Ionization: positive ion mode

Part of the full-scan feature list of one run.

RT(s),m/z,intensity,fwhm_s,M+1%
1059,664.663,7.8e1,6,-
1059,770.840,1.5e2,7,-
1059,362.922,1.4e2,7,-
1059,974.799,8.9e1,8,-
1063,622.618,1.2e2,6,-
1063,650.648,1.0e2,8,-
1063,658.614,8.6e1,8,-
1063,664.657,9.8e1,11,-
1063,574.523,7.6e1,9,-
1064,610.611,9.6e1,9,-
1064,606.582,1.4e2,10,-
1064,582.582,1.0e2,16,-
1064,590.555,1.0e2,14,-
1064,610.618,1.0e2,6,-
1064,623.623,8.3e1,4,-
1065,554.551,8.3e1,13,-
1065,593.563,8.3e1,8,-
1065,602.555,8.3e1,8,-
1065,678.680,8.2e1,11,-
1065,605.570,7.4e1,3,-
1065,591.555,7.3e1,8,-
1065,595.588,7.1e1,11,-
1065,672.638,6.9e1,8,-
1065,596.595,1.0e2,7,-
1065,550.523,9.1e1,9,-
1065,554.558,8.7e1,4,-
1065,562.526,8.7e1,10,-
1065,674.639,7.8e1,5,-
1065,609.594,7.4e1,4,-
1066,580.569,1.3e2,4,-
1066,620.602,1.3e2,17,-
1066,552.543,1.2e2,21,51
1066,624.627,1.1e2,13,-
1066,646.616,1.1e2,15,-
1066,632.602,1.0e2,14,-
1066,540.542,9.1e1,12,-
1066,265.959,7.4e1,8,-
1066,634.619,1.4e2,33,-
1066,594.588,1.3e2,12,-
1066,580.575,1.1e2,7,-
1066,648.630,1.1e2,5,-
1066,676.665,9.5e1,10,-
1066,644.603,8.1e1,21,-
1066,690.677,7.1e1,6,-
1067,635.613,7.0e1,7,-
1068,144.980,2.7e2,14,-
1068,103.956,9.5e1,5,-
1068,486.821,9.1e1,7,-
1068,146.979,1.5e2,8,-
1069,490.807,6.3e2,2,28
1069,453.780,5.8e2,2,-
1069,449.786,4.1e2,2,-
1069,486.814,2.3e2,4,-
1069,451.781,1.8e2,2,-
1069,447.795,1.2e2,3,-
1069,487.807,9.8e1,2,-
1069,149.951,4.1e2,2,-
1069,184.982,3.4e2,3,-
1069,151.949,2.8e2,2,-
1069,421.790,1.4e2,3,-
1069,115.965,1.2e2,2,-
1069,758.558,1.0e2,3,-
1069,102.506,9.0e1,3,-
1070,111.014,7.2e2,3,-
1070,223.986,1.6e2,4,-
1070,270.886,1.4e2,5,-
1070,242.883,1.1e2,7,-
1070,172.973,9.1e1,2,-
1070,142.963,7.2e1,5,-
1071,128.950,2.3e2,15,-
1071,158.957,4.4e2,4,-
1072,241.881,3.9e2,7,-
1073,282.909,7.6e1,7,-
1073,131.929,1.5e2,2,-
1074,172.960,1.1e2,3,-
1074,201.972,8.3e1,3,-
1075,199.976,1.3e2,5,-
1075,112.958,7.2e1,12,-
1075,159.964,7.9e1,7,-
1076,141.955,5.7e2,50,-
1076,110.016,2.2e2,15,-
1076,258.882,1.5e2,28,-
1076,111.974,1.1e2,8,-
1077,130.965,2.5e2,20,-
1077,154.988,1.6e2,14,-
1077,147.966,7.3e1,15,-
1078,193.919,1.4e2,14,-
1078,334.866,7.4e1,3,-
1078,385.819,7.0e1,3,-
1079,234.946,1.5e2,10,-
1080,334.870,7.8e1,14,-
1080,114.966,7.1e1,8,-
1080,385.824,9.0e1,7,-
1083,186.954,7.9e1,6,-
1084,111.970,7.7e1,13,-
1084,113.959,6.1e2,30,11
1086,139.968,7.1e1,7,-
1087,142.961,7.5e1,16,-
1090,246.862,1.0e2,6,-
1101,258.885,7.9e1,12,-
